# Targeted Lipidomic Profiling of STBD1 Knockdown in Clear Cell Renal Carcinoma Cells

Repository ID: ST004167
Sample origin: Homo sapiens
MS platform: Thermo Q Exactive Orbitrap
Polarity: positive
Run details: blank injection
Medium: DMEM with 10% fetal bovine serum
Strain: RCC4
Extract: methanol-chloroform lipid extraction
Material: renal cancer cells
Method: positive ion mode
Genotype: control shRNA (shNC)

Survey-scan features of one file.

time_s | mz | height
994 | 536.5767 | 4.9e4
994 | 350.2663 | 4.4e4
994 | 267.2317 | 4.4e4
994 | 255.1588 | 4.3e4
994 | 206.8937 | 3.4e4
994 | 453.3978 | 3.3e4
994 | 497.4239 | 3.1e4
996 | 932.8644 | 3.7e5
996 | 986.9106 | 3.1e5
996 | 549.4875 | 2.7e5
996 | 605.5506 | 2.6e5
996 | 945.8684 | 2.3e5
996 | 944.8635 | 2.0e5
996 | 940.8326 | 1.7e5
996 | 923.7459 | 1.6e5
996 | 949.7458 | 1.3e5
996 | 512.4159 | 1.3e5
996 | 958.8795 | 1.2e5
996 | 229.1432 | 1.1e5
996 | 384.3342 | 8.2e4
996 | 271.2266 | 7.5e4
996 | 245.1381 | 7.5e4
996 | 235.2056 | 7.4e4
996 | 217.1066 | 6.2e4
996 | 258.0976 | 5.6e4
996 | 503.3195 | 5.6e4
996 | 295.9557 | 5.4e4
996 | 220.9342 | 5.2e4
997 | 269.2110 | 4.0e5
997 | 579.5352 | 3.6e5
997 | 845.6992 | 3.5e5
997 | 251.2004 | 3.5e5
997 | 867.8202 | 2.9e5
997 | 523.4720 | 2.7e5
997 | 914.7036 | 1.5e5
997 | 751.5624 | 1.2e5
997 | 966.8482 | 1.0e5
997 | 253.2161 | 8.8e4
997 | 299.2215 | 7.7e4
997 | 283.1749 | 6.8e4
